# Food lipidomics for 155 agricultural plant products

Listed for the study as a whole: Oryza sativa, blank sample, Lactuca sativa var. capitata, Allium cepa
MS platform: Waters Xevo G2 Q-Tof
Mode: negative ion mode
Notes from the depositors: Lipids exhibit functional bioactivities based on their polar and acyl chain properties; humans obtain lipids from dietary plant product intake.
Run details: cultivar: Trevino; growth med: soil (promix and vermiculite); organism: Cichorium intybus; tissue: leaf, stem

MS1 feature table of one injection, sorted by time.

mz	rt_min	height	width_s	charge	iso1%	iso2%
294.178	0.69	4.4e2	1	-	-	-
144.879	0.70	3.2e2	1	-	-	-
210.949	0.71	4.7e2	8	-	-	-
206.970	0.72	6.9e2	2	-	-	-
221.841	0.72	5.3e2	7	-	-	-
134.868	0.72	2.6e2	3	-	-	-
100.937	0.72	2.0e2	2	-	-	-
137.007	0.72	1.7e2	4	-	-	-
137.014	0.72	2.3e2	2	-	-	-
160.843	0.73	2.7e2	1	-	-	-
236.106	0.73	3.1e2	4	-	-	-
257.820	0.74	2.0e2	2	-	-	-
257.817	0.74	2.5e2	4	-	-	-
199.806	0.74	2.4e2	4	-	-	-
303.941	0.75	1.7e2	4	-	-	-
158.974	0.76	2.4e2	2	-	-	-
197.809	0.76	3.4e2	2	-	-	-
132.870	0.76	2.0e2	2	-	-	-
322.712	0.77	2.7e2	5	-	-	-
144.880	0.77	2.1e2	5	-	-	-
309.210	0.77	1.6e2	4	-	-	-
197.805	0.78	2.6e2	2	-	-	-
293.182	0.79	1.8e2	2	-	-	-
180.922	0.79	1.7e2	2	-	-	-
263.883	0.79	1.7e2	2	-	-	-
132.866	0.80	2.6e2	1	-	-	-
137.010	0.80	2.0e2	3	-	-	-
109.038	0.80	4.2e2	4	-	-	-
220.845	0.80	1.6e2	3	-	-	-
162.841	0.81	2.5e2	4	-	-	-
695.463	0.81	2.3e2	2	-	-	-
109.042	0.81	3.2e2	4	-	-	-
257.822	0.82	4.3e2	4	-	-	-
160.840	0.82	2.3e2	7	-	-	-
320.722	0.82	1.7e2	3	-	-	-
132.872	0.82	1.7e2	3	-	-	-
221.842	0.82	4.9e2	10	-	-	-
253.001	0.82	2.8e2	2	-	-	-
210.948	0.83	4.3e2	5	-	-	-
671.470	0.84	1.9e2	3	-	-	-
324.714	0.84	1.6e2	4	-	-	-
158.977	0.84	2.9e2	1	-	-	-
142.884	0.85	2.6e2	3	-	-	-
305.933	0.85	1.8e2	2	-	-	-
109.041	0.86	4.5e2	2	-	-	-
144.885	0.86	2.6e2	3	-	-	-
276.741	0.86	1.5e2	2	-	-	-
100.933	0.87	3.6e2	10	-	-	-
291.197	0.87	2.1e2	3	-	-	-
255.819	0.87	1.6e2	3	-	-	-
210.952	0.87	3.6e2	2	-	-	-
259.818	0.87	1.7e2	3	-	-	-
311.222	0.88	2.4e2	2	-	-	-
178.981	0.89	3.7e2	1	-	-	-
695.468	0.90	2.4e2	6	-	-	-
169.835	0.90	1.7e2	2	-	-	-
322.718	0.90	1.6e2	1	-	-	-
109.039	0.91	4.8e2	1	-	-	-
206.974	0.91	2.4e2	2	-	-	-
162.840	0.91	2.0e2	2	-	-	-
210.950	0.92	4.7e2	3	-	-	-
221.844	0.92	4.9e2	3	-	-	-
265.145	0.92	3.8e2	3	-	-	-
132.869	0.92	2.2e2	1	-	-	-
195.812	0.93	2.2e2	2	-	-	-
693.451	0.93	1.8e2	1	-	-	-
137.016	0.94	2.8e2	2	-	-	-
144.882	0.94	4.5e2	1	-	-	-
134.861	0.94	2.2e2	2	-	-	-
256.949	0.95	1.5e2	1	-	-	-
263.887	0.95	1.8e2	2	-	-	-
265.155	0.96	2.7e2	3	-	-	-
206.971	0.96	4.0e2	4	-	-	-
299.001	0.96	2.5e2	2	-	-	-
178.976	0.96	2.3e2	4	-	-	-
324.714	0.97	4.5e2	1	-	-	-
132.870	0.97	2.0e2	3	-	-	-
671.474	0.97	1.6e2	4	-	-	-
256.954	0.98	1.5e2	2	-	-	-
100.935	0.99	3.2e2	4	-	-	-
146.939	0.99	1.5e2	2	-	-	-
125.873	0.99	1.5e2	3	-	-	-
162.841	1.00	2.5e2	4	-	-	-
127.869	1.00	1.6e2	4	-	-	-
197.810	1.00	4.7e2	3	-	-	-
257.823	1.00	3.1e2	1	-	-	-
295.043	1.01	2.2e2	2	-	-	-
102.945	1.01	2.2e2	1	-	-	-
305.940	1.02	1.9e2	3	-	-	-
136.863	1.02	1.6e2	2	-	-	-
221.843	1.02	6.8e2	11	-	-	-
142.884	1.03	2.5e2	2	-	-	-
106.041	1.03	1.8e2	2	-	-	-
160.844	1.03	2.5e2	2	-	-	-
671.460	1.03	2.5e2	3	-	-	-
210.949	1.03	5.5e2	3	-	-	-
341.048	1.04	2.5e2	4	-	-	-
137.034	1.04	1.8e2	3	-	-	-
693.432	1.04	1.7e2	3	-	-	-
195.809	1.05	4.4e2	2	-	-	-
577.266	1.05	4.8e2	4	-	-	-
255.822	1.05	4.4e2	3	-	-	-
322.717	1.05	2.3e2	2	-	-	-
320.715	1.05	4.3e2	2	-	-	-
303.939	1.05	3.6e2	1	-	-	-
322.711	1.06	1.8e2	4	-	-	-
199.805	1.06	3.5e2	1	-	-	-
132.869	1.06	2.5e2	5	-	-	-
178.977	1.07	1.8e2	2	-	-	-
144.883	1.07	4.2e2	1	-	-	-
106.042	1.07	1.7e2	1	-	-	-
261.894	1.07	1.5e2	3	-	-	-
206.968	1.08	3.1e2	1	-	-	-
137.009	1.08	2.6e2	3	-	-	-
210.952	1.08	3.2e2	2	-	-	-
160.842	1.08	2.4e2	1	-	-	-
671.464	1.09	2.6e2	4	-	-	-
123.055	1.09	2.5e2	4	-	-	-
187.858	1.09	4.0e2	1	-	-	-
197.807	1.10	5.2e2	1	-	-	-
100.936	1.10	3.5e2	6	-	-	-
158.976	1.10	3.1e2	4	-	-	-
174.952	1.10	1.6e2	1	-	-	-
206.967	1.10	1.5e2	2	-	-	-
695.466	1.11	2.5e2	4	-	-	-
261.900	1.11	2.5e2	1	-	-	-
309.178	1.11	2.9e2	2	-	-	-
195.813	1.12	2.2e2	4	-	-	-
100.932	1.12	3.2e2	3	-	-	-
263.890	1.12	2.6e2	2	-	-	-
144.885	1.12	1.6e2	2	-	-	-
109.038	1.13	5.2e2	1	-	-	-
322.711	1.13	1.7e2	1	-	-	-
189.864	1.13	1.8e2	2	-	-	-
693.454	1.13	2.1e2	2	-	-	-
320.720	1.14	1.9e2	2	-	-	-
210.950	1.14	3.7e2	5	-	-	-
132.870	1.15	2.4e2	3	-	-	-
255.824	1.15	5.4e2	3	-	-	-
142.878	1.15	1.7e2	2	-	-	-
221.841	1.16	6.4e2	1	-	-	-
180.841	1.18	7.2e2	9	-	-	-
134.862	1.18	3.0e2	2	-	-	-
182.836	1.18	1.6e2	2	-	-	-
257.820	1.18	3.8e2	6	-	-	-
671.454	1.20	3.3e2	2	-	-	-
180.838	1.20	4.6e2	3	-	-	-
341.045	1.20	2.6e2	1	-	-	-
197.809	1.21	4.0e2	2	-	-	-
293.213	1.21	6.1e2	3	-	-	-
723.373	1.21	5.9e2	1	-	-	-
109.038	1.22	3.3e2	3	-	-	-
669.446	1.22	1.8e2	1	-	-	-
100.933	1.23	6.0e2	2	-	-	-
693.433	1.23	2.6e2	1	-	-	-
739.357	1.23	3.9e2	3	-	-	-
714.343	1.23	1.8e2	2	-	-	-
774.322	1.23	2.4e2	2	1	77	-
109.040	1.24	6.6e2	5	-	-	-
676.354	1.24	5.3e2	3	-	-	-
187.859	1.24	1.6e2	3	-	-	-
696.473	1.25	1.6e2	2	-	-	-
711.345	1.25	5.5e2	3	-	-	-
671.464	1.25	4.8e2	2	-	-	-
835.340	1.25	2.7e2	2	-	-	-
132.865	1.25	2.4e2	3	-	-	-
322.717	1.25	5.7e2	2	-	-	-
595.297	1.25	1.9e2	3	-	-	-
773.322	1.26	4.2e2	7	-	-	-
195.810	1.26	3.6e2	3	-	-	-
158.974	1.26	3.5e2	2	-	-	-
261.893	1.26	2.9e2	2	-	-	-
738.357	1.27	5.5e2	7	-	-	-
341.050	1.27	2.2e2	2	-	-	-
160.847	1.27	1.9e2	3	-	-	-
182.954	1.27	1.6e2	2	-	-	-
255.824	1.27	2.2e2	1	-	-	-
210.948	1.28	4.3e2	6	-	-	-
773.334	1.28	3.7e2	3	-	-	-
312.174	1.28	3.5e2	4	-	-	-
134.865	1.28	2.0e2	4	-	-	-
263.887	1.28	1.7e2	2	-	-	-
562.317	1.28	2.5e2	2	-	-	-
137.013	1.28	1.6e2	3	-	-	-
219.848	1.28	6.2e2	6	-	-	-
723.362	1.28	2.9e2	1	-	-	-
712.348	1.28	2.0e2	3	-	-	-
100.933	1.30	5.7e2	2	-	-	-
595.289	1.30	3.0e2	3	-	-	-
158.978	1.30	2.6e2	2	-	-	-
671.457	1.30	5.5e2	1	-	-	-
182.836	1.30	1.6e2	5	-	-	-
255.823	1.31	5.4e2	1	-	-	-
221.841	1.31	6.0e2	7	-	-	-
474.270	1.31	2.4e2	2	-	-	-
144.881	1.31	2.2e2	2	-	-	-
695.458	1.31	2.1e2	7	-	-	-
257.815	1.32	2.7e2	3	-	-	-
261.896	1.32	1.7e2	3	-	-	-
445.231	1.33	2.8e2	2	-	-	-
